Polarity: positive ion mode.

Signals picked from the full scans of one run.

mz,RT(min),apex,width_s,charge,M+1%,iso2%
577.517,10.61,1.8e4,3,1,37,-
601.519,10.61,1.8e4,2,1,43,-
364.260,10.61,1.7e4,3,-,-,-
362.238,10.61,1.5e4,2,-,-,-
575.501,10.61,1.4e4,3,1,56,-
490.815,10.61,1.3e4,3,-,-,-
299.889,10.61,1.3e4,3,-,-,-
331.842,10.61,1.1e4,10,-,-,-
382.747,10.61,1.0e4,2,-,-,-
736.592,10.61,1.0e4,2,-,-,-
583.503,10.61,9.8e3,2,-,-,-
625.516,10.61,8.6e3,3,-,-,-
256.941,10.61,8.5e3,3,-,-,-
370.748,10.61,8.4e3,2,-,-,-
730.591,10.61,7.5e3,2,-,-,-
380.772,10.61,7.1e3,1,-,-,-
401.730,10.61,6.8e3,2,-,-,-
265.900,10.61,6.6e3,8,-,-,-
611.538,10.61,6.6e3,2,-,-,-
800.630,10.61,5.5e3,2,-,-,-
423.768,10.61,5.2e3,3,-,-,-
465.746,10.61,4.9e3,3,-,-,-
377.735,10.61,4.9e3,2,-,-,-
585.520,10.61,4.9e3,1,-,-,-
462.825,10.61,4.5e3,3,-,-,-
494.242,10.61,3.9e3,3,-,-,-
295.168,10.61,3.6e3,2,-,-,-
502.292,10.62,2.1e4,2,-,-,-
143.979,10.62,1.6e4,3,-,-,-
335.166,10.62,1.6e4,3,-,-,-
242.913,10.62,1.6e4,5,-,-,-
421.229,10.62,1.6e4,2,2,49,-
337.178,10.62,1.1e4,2,-,-,-
370.244,10.62,9.4e3,3,-,-,-
378.750,10.62,8.8e3,2,-,-,-
860.509,10.62,7.8e3,2,1,47,-
403.752,10.62,7.5e3,2,-,-,-
359.165,10.62,7.3e3,2,-,-,-
429.729,10.62,5.8e3,2,-,-,-
484.732,10.62,5.8e3,2,-,-,-
497.739,10.62,5.3e3,2,-,-,-
202.894,10.62,5.2e3,14,-,-,-
486.240,10.62,4.2e3,2,-,-,-
498.747,10.62,3.9e3,2,-,-,-
406.749,10.62,1.7e4,2,2,53,-
420.764,10.62,1.5e4,2,-,-,-
471.723,10.62,9.1e3,2,2,62,-
389.723,10.62,8.1e3,2,-,-,-
378.209,10.62,8.0e3,2,-,-,-
419.756,10.62,7.8e3,2,-,-,-
432.764,10.62,7.4e3,2,-,-,-
434.306,10.62,6.5e3,2,2,60,-
466.218,10.62,6.3e3,3,2,85,-
417.846,10.62,5.6e3,11,-,-,-
402.728,10.62,5.0e3,2,-,-,-
388.254,10.62,4.9e3,3,-,-,-
578.517,10.62,4.8e3,3,-,-,-
481.725,10.62,4.6e3,3,-,-,-
104.958,10.62,4.2e3,4,-,-,-
493.736,10.62,3.8e3,3,-,-,-
289.888,10.63,1.3e4,2,-,-,-
369.350,10.63,1.2e4,3,-,-,-
167.985,10.63,9.8e3,5,-,-,-
480.723,10.63,6.3e3,3,-,-,-
473.234,10.63,6.1e3,3,-,-,-
153.981,10.63,4.5e3,1,-,-,-
213.887,10.63,4.4e3,4,-,-,-
493.238,10.63,3.1e3,2,-,-,-
483.724,10.63,3.1e3,4,-,-,-
126.957,10.63,1.5e4,2,-,-,-
303.884,10.63,1.5e4,5,-,-,-
247.167,10.63,1.4e4,5,-,-,-
953.434,10.63,1.0e4,2,-,-,-
155.975,10.63,9.5e3,6,-,-,-
108.961,10.63,8.3e3,6,-,-,-
135.992,10.63,8.1e3,6,-,-,-
943.402,10.63,7.1e3,1,-,-,-
231.138,10.63,5.8e3,3,-,-,-
945.407,10.63,5.6e3,1,-,-,-
951.425,10.63,5.2e3,2,-,-,-
150.995,10.63,4.9e3,3,-,-,-
223.987,10.63,4.5e3,7,-,-,-
94.965,10.63,4.3e3,7,-,-,-
981.452,10.63,4.3e3,1,-,-,-
281.858,10.63,3.3e3,3,-,-,-
124.956,10.64,2.1e4,5,-,-,-
133.927,10.64,1.4e4,4,-,-,-
278.891,10.64,9.7e3,3,-,-,-
91.504,10.64,9.5e3,6,-,-,-
295.868,10.64,5.5e3,6,-,-,-
304.892,10.64,5.2e3,14,-,-,-
296.860,10.64,5.0e3,3,-,-,-
117.959,10.64,3.9e3,8,-,-,-
201.975,10.64,3.8e3,4,-,-,-
262.919,10.64,3.4e3,6,-,-,-
277.860,10.64,2.3e4,6,-,-,-
142.975,10.64,1.9e4,15,-,-,-
129.952,10.64,1.3e4,15,-,-,-
261.888,10.64,1.3e4,3,-,-,-
184.001,10.64,9.0e3,13,-,-,-
149.954,10.64,8.4e3,3,-,-,-
286.892,10.64,7.3e3,8,-,-,-
254.915,10.64,7.3e3,5,-,-,-
99.512,10.64,7.1e3,6,-,-,-
294.862,10.64,7.1e3,5,-,-,-
127.456,10.64,6.4e3,7,-,-,-
359.817,10.64,4.9e3,10,-,-,-
195.993,10.64,4.9e3,12,-,-,-
189.114,10.64,3.6e3,4,-,-,-
100.510,10.64,3.2e3,6,-,-,-
69.994,10.64,3.1e3,3,-,-,-
408.786,10.65,8.0e3,7,-,-,-
186.955,10.65,6.9e3,6,-,-,-
156.986,10.65,5.9e3,6,-,-,-
61.007,10.65,4.6e3,8,-,-,-
147.970,10.65,4.5e3,7,-,-,-
184.985,10.65,4.3e3,8,-,-,-
339.901,10.65,3.1e3,3,-,-,-
275.888,10.66,2.1e4,8,-,-,-
165.112,10.66,7.1e3,5,-,-,-
236.939,10.66,5.9e3,13,-,-,-
149.081,10.66,4.5e3,5,-,-,-
252.971,10.66,4.5e3,13,-,-,-
112.955,10.66,1.8e4,13,-,-,-
126.961,10.66,1.7e4,2,-,-,-
125.082,10.66,7.6e3,7,-,-,-
189.960,10.66,3.5e3,3,-,-,-
68.993,10.67,2.1e4,10,-,-,-
118.064,10.67,9.6e3,11,-,-,-
136.463,10.67,8.8e3,8,-,-,-
256.938,10.67,7.4e3,2,-,-,-
90.008,10.67,8.1e3,11,-,-,-
215.924,10.67,5.8e3,6,-,-,-
243.922,10.67,5.1e3,3,-,-,-
173.929,10.67,3.6e3,23,-,-,-
244.946,10.68,5.1e3,12,-,-,-
88.509,10.68,4.7e3,11,-,-,-
81.520,10.68,1.5e4,9,-,-,-
127.966,10.68,1.2e4,10,-,-,-
239.966,10.68,1.0e4,10,-,-,-
82.014,10.68,4.3e3,19,-,-,-
372.870,10.68,3.4e3,12,-,-,-
115.978,10.69,2.0e4,10,-,-,-
477.776,10.69,3.2e3,10,-,-,-
260.925,10.69,2.3e4,12,-,-,-
176.971,10.69,1.2e4,29,-,-,-
388.842,10.69,5.7e3,12,-,-,-
345.822,10.69,3.1e3,10,-,-,-
126.956,10.70,1.5e4,12,-,-,-
297.874,10.70,6.7e3,11,-,-,-
404.815,10.70,5.3e3,10,-,-,-
208.942,10.70,1.6e4,22,-,-,-
256.941,10.70,7.9e3,8,-,-,-
237.907,10.70,5.7e3,7,-,-,-
257.936,10.70,5.6e3,4,-,-,-
269.919,10.70,4.3e3,14,-,-,-
365.827,10.70,4.2e3,11,-,-,-
248.900,10.71,2.1e4,14,-,-,-
363.790,10.71,1.5e4,11,1,14,-
376.818,10.71,5.0e3,9,-,-,-
98.512,10.71,1.6e4,12,-,-,-
231.898,10.71,1.2e4,13,-,-,-
360.843,10.71,4.4e3,3,-,-,-
449.781,10.71,4.4e3,9,-,-,-
274.900,10.71,3.6e3,4,-,-,-
348.825,10.72,6.8e3,12,-,-,-
72.937,10.72,6.0e3,14,-,-,-
318.793,10.72,5.4e3,8,-,-,-
148.976,10.72,5.3e3,20,-,-,-
243.919,10.72,5.3e3,5,-,-,-
203.904,10.72,4.2e3,15,-,-,-
228.895,10.72,3.8e3,8,-,-,-
227.945,10.72,3.6e3,6,-,-,-
380.799,10.72,2.9e3,10,-,-,-
264.873,10.72,6.8e3,11,-,-,-
465.753,10.72,5.2e3,8,-,-,-
167.011,10.73,1.6e4,27,-,-,-
285.892,10.73,1.3e4,12,-,-,-
272.923,10.73,7.8e3,4,-,-,-
305.899,10.73,1.0e4,17,-,-,-
321.898,10.73,3.7e3,23,-,-,-
298.878,10.73,3.3e3,12,-,-,-
299.911,10.73,3.3e3,4,-,-,-
171.992,10.74,2.2e4,31,-,-,-
288.892,10.74,1.1e4,4,-,-,-
175.534,10.74,4.6e3,16,-,-,-
320.829,10.74,7.9e3,12,-,-,-
243.922,10.74,5.1e3,7,-,-,-
332.852,10.74,3.4e3,12,-,-,-
218.865,10.74,3.0e3,4,-,-,-
278.898,10.75,3.9e3,3,-,-,-
199.976,10.75,5.1e3,17,-,-,-
295.878,10.75,3.3e3,4,-,-,-
152.994,10.76,6.7e3,22,-,-,-
155.991,10.77,8.1e3,17,-,-,-
295.878,10.78,3.3e3,4,-,-,-
274.948,10.80,2.9e3,4,-,-,-
334.872,10.81,7.2e3,11,-,-,-
215.924,10.82,3.0e3,2,-,-,-
318.897,10.84,7.3e3,18,1,13,-
